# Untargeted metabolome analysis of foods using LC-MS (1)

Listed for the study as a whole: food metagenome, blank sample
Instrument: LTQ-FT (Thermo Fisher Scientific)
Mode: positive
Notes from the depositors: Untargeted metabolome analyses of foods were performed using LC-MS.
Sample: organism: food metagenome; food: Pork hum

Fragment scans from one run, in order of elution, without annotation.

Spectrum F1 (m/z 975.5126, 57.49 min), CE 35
peak 351.164 / 92; peak 399.023 / 134; peak 439.499 / 222; peak 457.501 / 269; peak 487.436 / 210; peak 501.435 / 154; peak 597.485 / 115; peak 615.274 / 1000;
peak 633.113 / 170; peak 813.206 / 229; peak 828.908 / 197; peak 895.427 / 100; peak 938.843 / 219; peak 944.110 / 259

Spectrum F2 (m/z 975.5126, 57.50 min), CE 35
peak 439.412 / 268; peak 457.094 / 270; peak 579.185 / 390; peak 580.331 / 267; peak 597.504 / 148; peak 615.354 / 510; peak 616.535 / 141; peak 633.555 / 383;
peak 634.163 / 107; peak 651.208 / 342; peak 749.802 / 166; peak 813.142 / 1000; peak 871.993 / 244; peak 889.954 / 144

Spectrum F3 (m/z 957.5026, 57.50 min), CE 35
peak 438.070 / 688; peak 715.311 / 1000; peak 929.714 / 178; peak 943.474 / 746

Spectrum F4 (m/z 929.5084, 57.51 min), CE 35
peak 419.292 / 518; peak 566.370 / 590; peak 617.070 / 537; peak 649.017 / 1000; peak 688.441 / 393; peak 744.395 / 474; peak 756.147 / 440; peak 768.690 / 989;
peak 779.317 / 357; peak 863.978 / 979; peak 883.037 / 532; peak 888.665 / 383; peak 901.600 / 653; peak 912.481 / 417

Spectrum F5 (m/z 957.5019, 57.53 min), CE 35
peak 430.218 / 489; peak 482.170 / 362; peak 485.188 / 451; peak 501.034 / 193; peak 556.439 / 221; peak 584.533 / 238; peak 782.417 / 189; peak 812.246 / 384;
peak 871.999 / 234; peak 896.845 / 1000; peak 899.429 / 648; peak 916.645 / 317; peak 929.370 / 652; peak 936.523 / 680

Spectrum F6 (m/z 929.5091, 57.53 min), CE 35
peak 509.439 / 241; peak 525.182 / 371; peak 665.727 / 132; peak 670.954 / 300; peak 688.534 / 1000; peak 765.548 / 162; peak 767.951 / 459; peak 786.323 / 179;
peak 790.942 / 206; peak 816.629 / 184; peak 840.837 / 174; peak 863.229 / 267; peak 874.936 / 254; peak 909.424 / 1000

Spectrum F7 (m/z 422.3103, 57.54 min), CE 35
peak 228.138 / 86; peak 229.208 / 98; peak 269.082 / 456; peak 309.331 / 112; peak 351.170 / 427; peak 355.253 / 196; peak 363.389 / 118; peak 369.132 / 831;
peak 376.042 / 147; peak 386.682 / 642; peak 390.956 / 229; peak 393.197 / 187; peak 404.411 / 1000; peak 405.120 / 199

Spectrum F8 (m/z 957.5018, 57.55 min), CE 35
peak 425.249 / 215; peak 443.263 / 156; peak 551.179 / 519; peak 570.457 / 280; peak 614.233 / 136; peak 701.247 / 408; peak 745.057 / 476; peak 778.237 / 112;
peak 844.167 / 264; peak 866.494 / 419; peak 899.483 / 407; peak 914.303 / 189; peak 925.689 / 1000; peak 940.235 / 258

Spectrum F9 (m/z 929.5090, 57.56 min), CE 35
peak 309.096 / 255; peak 608.076 / 1000; peak 739.519 / 453; peak 758.396 / 361; peak 771.542 / 423; peak 911.574 / 543

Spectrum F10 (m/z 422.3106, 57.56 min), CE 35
peak 194.117 / 172; peak 269.122 / 973; peak 285.103 / 234; peak 286.893 / 271; peak 351.231 / 288; peak 369.224 / 915; peak 373.196 / 235; peak 379.789 / 140;
peak 386.684 / 542; peak 392.057 / 146; peak 395.864 / 321; peak 403.486 / 187; peak 404.380 / 1000; peak 413.396 / 156

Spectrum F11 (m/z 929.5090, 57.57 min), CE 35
peak 313.256 / 649; peak 425.783 / 357; peak 506.459 / 366; peak 607.447 / 1000; peak 682.553 / 451; peak 713.583 / 964; peak 747.443 / 696; peak 750.997 / 598;
peak 754.656 / 966; peak 854.542 / 552; peak 859.328 / 764; peak 899.614 / 667; peak 902.664 / 434; peak 912.359 / 969

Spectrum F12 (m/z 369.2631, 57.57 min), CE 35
peak 148.939 / 21; peak 151.031 / 14; peak 165.054 / 14; peak 173.128 / 38; peak 179.125 / 16; peak 229.067 / 18; peak 231.172 / 34; peak 241.188 / 44;
peak 259.181 / 43; peak 261.300 / 15; peak 277.236 / 503; peak 295.249 / 292; peak 333.362 / 15; peak 351.333 / 1000

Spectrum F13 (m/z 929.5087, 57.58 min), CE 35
peak 313.290 / 1000; peak 543.544 / 183; peak 553.381 / 92; peak 861.783 / 376; peak 899.405 / 284; peak 902.503 / 313

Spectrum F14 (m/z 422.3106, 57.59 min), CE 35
peak 192.940 / 97; peak 229.126 / 86; peak 247.102 / 181; peak 268.965 / 364; peak 289.154 / 101; peak 329.072 / 100; peak 333.301 / 141; peak 351.365 / 603;
peak 355.310 / 120; peak 360.428 / 93; peak 369.061 / 856; peak 386.949 / 732; peak 404.357 / 1000; peak 405.185 / 185

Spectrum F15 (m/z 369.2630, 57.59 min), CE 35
peak 159.020 / 28; peak 165.152 / 26; peak 195.048 / 25; peak 207.095 / 18; peak 227.183 / 31; peak 229.124 / 38; peak 231.263 / 20; peak 241.227 / 30;
peak 249.055 / 26; peak 259.238 / 39; peak 277.263 / 605; peak 295.296 / 280; peak 333.358 / 22; peak 351.306 / 1000

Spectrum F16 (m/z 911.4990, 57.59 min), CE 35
peak 345.191 / 109; peak 707.902 / 189; peak 723.463 / 141; peak 772.200 / 603; peak 773.236 / 178; peak 776.549 / 87; peak 800.256 / 115; peak 811.829 / 200;
peak 840.298 / 163; peak 843.526 / 92; peak 851.380 / 87; peak 881.232 / 77; peak 888.493 / 1000; peak 896.820 / 199

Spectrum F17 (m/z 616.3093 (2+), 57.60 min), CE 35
peak 421.472 / 460; peak 439.434 / 680; peak 440.430 / 270; peak 469.634 / 337; peak 507.598 / 285; peak 583.642 / 855; peak 586.221 / 641; peak 597.555 / 1000;
peak 598.427 / 824; peak 740.016 / 604; peak 760.454 / 316; peak 786.936 / 520; peak 788.198 / 433; peak 801.519 / 267

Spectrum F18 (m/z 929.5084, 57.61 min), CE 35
peak 530.506 / 1000; peak 660.200 / 814; peak 718.545 / 312; peak 886.144 / 451

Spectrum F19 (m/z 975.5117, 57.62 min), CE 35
peak 350.428 / 127; peak 439.801 / 224; peak 599.540 / 246; peak 617.330 / 631; peak 633.896 / 151; peak 635.115 / 85; peak 710.905 / 123; peak 745.540 / 451;
peak 933.510 / 172; peak 956.981 / 1000; peak 959.105 / 256

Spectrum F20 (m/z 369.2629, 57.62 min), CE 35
peak 147.039 / 13; peak 161.129 / 13; peak 163.042 / 17; peak 181.116 / 18; peak 227.091 / 26; peak 229.251 / 17; peak 241.162 / 31; peak 249.286 / 22;
peak 259.260 / 52; peak 277.314 / 553; peak 295.242 / 242; peak 328.115 / 15; peak 333.193 / 19; peak 351.286 / 1000

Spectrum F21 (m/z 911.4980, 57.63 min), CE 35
peak 438.143 / 302; peak 668.452 / 692; peak 794.757 / 1000; peak 826.223 / 951; peak 857.187 / 256; peak 863.279 / 175

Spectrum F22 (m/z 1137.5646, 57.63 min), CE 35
peak 694.201 / 432; peak 906.260 / 528; peak 921.923 / 944; peak 961.573 / 1000; peak 970.518 / 795; peak 986.906 / 535; peak 1008.559 / 218; peak 1026.886 / 113;
peak 1097.292 / 542; peak 1120.869 / 331

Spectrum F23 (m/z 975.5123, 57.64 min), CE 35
peak 352.666 / 97; peak 438.355 / 45; peak 439.150 / 75; peak 441.128 / 257; peak 485.147 / 163; peak 597.628 / 168; peak 616.479 / 319; peak 634.897 / 54;
peak 704.526 / 313; peak 771.717 / 67; peak 784.119 / 599; peak 906.763 / 269; peak 931.399 / 115; peak 959.351 / 1000

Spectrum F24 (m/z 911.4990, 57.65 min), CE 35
peak 389.117 / 85; peak 564.444 / 178; peak 602.204 / 170; peak 664.566 / 918; peak 675.319 / 315; peak 736.326 / 67; peak 789.841 / 277; peak 802.440 / 215;
peak 830.331 / 594; peak 865.978 / 130; peak 868.200 / 332; peak 870.813 / 902; peak 873.959 / 1000; peak 893.685 / 473

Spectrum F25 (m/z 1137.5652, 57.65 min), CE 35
peak 522.474 / 279; peak 532.351 / 177; peak 600.203 / 251; peak 737.490 / 215; peak 825.098 / 157; peak 876.692 / 43; peak 968.078 / 211; peak 973.788 / 1000;
peak 1024.574 / 111; peak 1076.567 / 75; peak 1114.579 / 645; peak 1119.881 / 190

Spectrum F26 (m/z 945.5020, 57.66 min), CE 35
peak 421.476 / 388; peak 426.474 / 94; peak 439.126 / 464; peak 457.202 / 960; peak 500.900 / 89; peak 582.767 / 329; peak 743.972 / 1000; peak 764.974 / 72;
peak 765.588 / 174; peak 779.711 / 514; peak 784.295 / 86; peak 784.911 / 103; peak 908.160 / 371; peak 911.241 / 60

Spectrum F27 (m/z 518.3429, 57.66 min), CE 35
peak 322.109 / 114; peak 382.884 / 720; peak 395.230 / 243; peak 423.212 / 741; peak 443.729 / 258; peak 451.119 / 395; peak 500.561 / 1000

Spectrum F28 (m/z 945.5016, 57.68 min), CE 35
peak 421.373 / 840; peak 457.439 / 557; peak 560.416 / 370; peak 579.441 / 410; peak 582.358 / 694; peak 589.018 / 1000; peak 596.940 / 541; peak 597.551 / 629;
peak 615.084 / 746; peak 746.925 / 954; peak 836.052 / 312; peak 858.910 / 985; peak 868.215 / 385; peak 927.521 / 158

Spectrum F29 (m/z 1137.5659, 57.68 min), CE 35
peak 401.340 / 110; peak 609.321 / 15; peak 845.818 / 96; peak 859.590 / 76; peak 911.273 / 73; peak 961.340 / 63; peak 970.486 / 68; peak 991.061 / 39;
peak 1049.650 / 135; peak 1101.742 / 249; peak 1115.552 / 1000

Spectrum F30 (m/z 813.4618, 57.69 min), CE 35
peak 352.077 / 150; peak 365.411 / 99; peak 421.426 / 333; peak 439.438 / 333; peak 457.236 / 1000; peak 460.341 / 28; peak 473.790 / 61; peak 537.372 / 96;
peak 579.525 / 217; peak 615.338 / 342; peak 633.342 / 103; peak 690.234 / 446; peak 749.888 / 53

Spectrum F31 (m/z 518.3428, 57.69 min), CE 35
peak 181.085 / 177; peak 225.203 / 27; peak 324.131 / 65; peak 336.137 / 80; peak 387.362 / 27; peak 394.968 / 37; peak 405.079 / 242; peak 420.343 / 112;
peak 427.505 / 58; peak 482.464 / 259; peak 483.098 / 28; peak 500.157 / 1000; peak 500.989 / 117; peak 508.773 / 55

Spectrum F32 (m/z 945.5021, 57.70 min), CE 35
peak 379.424 / 158; peak 421.390 / 654; peak 439.198 / 495; peak 457.328 / 923; peak 579.404 / 117; peak 597.342 / 320; peak 615.285 / 1000; peak 631.128 / 145;
peak 764.857 / 348; peak 779.224 / 123; peak 784.233 / 297; peak 864.569 / 135; peak 926.488 / 287; peak 935.669 / 190

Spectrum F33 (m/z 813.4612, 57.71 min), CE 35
peak 321.294 / 54; peak 421.109 / 239; peak 421.782 / 114; peak 439.310 / 504; peak 457.286 / 1000; peak 475.216 / 158; peak 569.037 / 67; peak 579.482 / 68;
peak 597.518 / 460; peak 614.758 / 215; peak 615.538 / 989; peak 632.933 / 61; peak 678.776 / 217; peak 741.216 / 64

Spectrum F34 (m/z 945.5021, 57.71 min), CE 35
peak 280.866 / 352; peak 340.296 / 119; peak 422.510 / 188; peak 424.372 / 608; peak 448.508 / 209; peak 490.346 / 607; peak 553.195 / 188; peak 571.045 / 132;
peak 653.324 / 194; peak 658.488 / 147; peak 724.246 / 351; peak 748.299 / 183; peak 914.857 / 67; peak 921.404 / 1000

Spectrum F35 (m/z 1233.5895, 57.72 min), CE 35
peak 899.603 / 389; peak 958.168 / 1000; peak 959.902 / 648

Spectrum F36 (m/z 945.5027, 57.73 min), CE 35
peak 348.071 / 141; peak 364.353 / 140; peak 381.248 / 233; peak 424.353 / 183; peak 439.305 / 591; peak 440.436 / 1000; peak 457.267 / 254; peak 579.872 / 239;
peak 597.887 / 644; peak 615.336 / 640; peak 694.484 / 188; peak 770.417 / 329; peak 817.708 / 248; peak 840.560 / 243

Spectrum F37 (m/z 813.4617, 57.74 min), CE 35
peak 351.215 / 52; peak 381.381 / 74; peak 421.364 / 203; peak 439.311 / 537; peak 457.274 / 1000; peak 474.717 / 61; peak 579.168 / 86; peak 595.089 / 94;
peak 596.977 / 224; peak 597.592 / 195; peak 615.357 / 911; peak 633.136 / 259; peak 684.315 / 58; peak 795.348 / 52

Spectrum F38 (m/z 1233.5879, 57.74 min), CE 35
peak 668.865 / 798; peak 807.523 / 265; peak 1015.206 / 732; peak 1053.547 / 1000; peak 1080.619 / 200

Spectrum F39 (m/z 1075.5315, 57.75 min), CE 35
peak 356.355 / 643; peak 515.496 / 1000; peak 521.352 / 450; peak 661.746 / 415

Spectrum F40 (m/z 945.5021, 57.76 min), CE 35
peak 336.249 / 269; peak 421.283 / 500; peak 422.361 / 302; peak 440.508 / 331; peak 457.440 / 342; peak 458.382 / 510; peak 579.297 / 870; peak 597.356 / 740;
peak 598.119 / 536; peak 615.311 / 582; peak 616.378 / 1000; peak 748.393 / 271; peak 756.506 / 363; peak 862.340 / 851

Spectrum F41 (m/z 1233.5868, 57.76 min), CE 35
peak 386.322 / 758; peak 507.456 / 450; peak 641.729 / 647; peak 795.157 / 853; peak 833.833 / 268; peak 1077.830 / 1000

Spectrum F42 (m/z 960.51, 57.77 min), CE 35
peak 377.976 / 1000

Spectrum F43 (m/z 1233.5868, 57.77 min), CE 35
peak 456.158 / 458; peak 598.530 / 184; peak 808.198 / 139; peak 927.451 / 260; peak 1029.143 / 1000; peak 1128.623 / 600; peak 1192.983 / 438

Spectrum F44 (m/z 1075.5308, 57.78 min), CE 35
peak 294.056 / 610; peak 979.803 / 1000; peak 1037.127 / 557

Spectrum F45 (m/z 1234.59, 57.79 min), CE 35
peak 1014.385 / 141; peak 1195.093 / 1000; peak 1203.477 / 609; peak 1207.594 / 382

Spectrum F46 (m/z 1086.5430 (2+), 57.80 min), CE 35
peak 1893.761 / 105; peak 1944.904 / 554; peak 1947.923 / 73; peak 1955.094 / 199; peak 1957.580 / 67; peak 1960.657 / 124; peak 1962.106 / 1000; peak 1963.626 / 626;
peak 1964.671 / 206; peak 1973.427 / 207; peak 1980.808 / 78; peak 1983.823 / 148; peak 1985.763 / 108; peak 1989.389 / 260

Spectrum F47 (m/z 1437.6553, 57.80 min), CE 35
peak 1311.796 / 1000

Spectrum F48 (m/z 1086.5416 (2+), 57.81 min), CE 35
peak 1788.718 / 170; peak 1879.655 / 118; peak 1939.662 / 159; peak 1942.233 / 116; peak 1944.918 / 67; peak 1952.158 / 172; peak 1955.685 / 1000; peak 1956.363 / 283;
peak 1961.466 / 74; peak 1984.864 / 91; peak 1989.705 / 65; peak 1991.849 / 210; peak 1994.268 / 138; peak 1998.712 / 109

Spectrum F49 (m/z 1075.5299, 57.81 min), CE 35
peak 366.714 / 203; peak 387.862 / 605; peak 432.140 / 351; peak 499.700 / 673; peak 585.831 / 163; peak 661.649 / 360; peak 820.320 / 940; peak 1004.195 / 1000;
peak 1058.148 / 749

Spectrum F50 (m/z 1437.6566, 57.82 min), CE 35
peak 602.460 / 78; peak 787.041 / 1000; peak 890.393 / 378

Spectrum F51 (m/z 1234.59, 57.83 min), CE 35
peak 555.422 / 918; peak 563.025 / 91; peak 1121.643 / 219; peak 1167.707 / 1000; peak 1178.858 / 695; peak 1206.918 / 380; peak 1208.910 / 267

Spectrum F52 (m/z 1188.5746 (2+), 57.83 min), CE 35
peak 1885.196 / 177; peak 1905.560 / 143; peak 1927.726 / 198; peak 1948.264 / 296; peak 1950.099 / 184; peak 1955.006 / 292; peak 1961.442 / 353; peak 1967.403 / 112;
peak 1970.736 / 350; peak 1977.900 / 1000; peak 1983.372 / 190; peak 1986.570 / 303; peak 1996.349 / 143; peak 1998.952 / 114

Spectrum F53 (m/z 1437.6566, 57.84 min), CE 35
peak 1078.495 / 1000; peak 1223.549 / 400

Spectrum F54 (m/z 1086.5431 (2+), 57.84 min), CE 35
peak 1875.348 / 285; peak 1896.348 / 384; peak 1904.054 / 127; peak 1953.288 / 113; peak 1954.617 / 398; peak 1959.796 / 132; peak 1964.996 / 291; peak 1969.080 / 246;
peak 1972.598 / 469; peak 1975.270 / 70; peak 1979.145 / 1000; peak 1983.881 / 108; peak 1991.193 / 68; peak 1996.618 / 281

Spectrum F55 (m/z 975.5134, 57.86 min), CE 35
peak 436.508 / 267; peak 439.205 / 1000; peak 457.240 / 300; peak 471.310 / 217; peak 579.441 / 280; peak 597.254 / 425; peak 614.937 / 686; peak 615.550 / 448;
peak 632.928 / 440; peak 813.241 / 560; peak 815.840 / 462; peak 858.120 / 311; peak 946.399 / 293; peak 962.763 / 247

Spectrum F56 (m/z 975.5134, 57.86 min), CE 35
peak 338.821 / 118; peak 397.224 / 105; peak 421.069 / 269; peak 439.298 / 412; peak 440.112 / 155; peak 457.459 / 726; peak 597.347 / 288; peak 615.270 / 1000;
peak 616.451 / 178; peak 633.123 / 617; peak 634.504 / 206; peak 637.083 / 168; peak 813.297 / 198; peak 903.113 / 264

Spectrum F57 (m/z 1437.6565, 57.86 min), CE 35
peak 408.424 / 586; peak 415.624 / 281; peak 552.954 / 1000; peak 901.781 / 268

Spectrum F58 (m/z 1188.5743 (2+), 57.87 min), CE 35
peak 1935.667 / 150; peak 1936.885 / 146; peak 1948.830 / 1000; peak 1951.295 / 125; peak 1956.258 / 312; peak 1958.191 / 362; peak 1964.421 / 129; peak 1973.179 / 973;
peak 1977.844 / 633; peak 1978.589 / 150; peak 1984.257 / 424; peak 1988.988 / 175; peak 1989.666 / 633; peak 1996.838 / 196

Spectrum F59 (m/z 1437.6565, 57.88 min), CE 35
peak 1079.491 / 1000

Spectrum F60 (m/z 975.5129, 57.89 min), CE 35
peak 421.424 / 204; peak 439.433 / 450; peak 457.346 / 225; peak 597.173 / 318; peak 615.258 / 1000; peak 633.192 / 397; peak 651.244 / 241; peak 666.430 / 271;
peak 713.467 / 207; peak 813.296 / 245; peak 823.592 / 272; peak 887.328 / 288; peak 923.665 / 490; peak 950.347 / 434
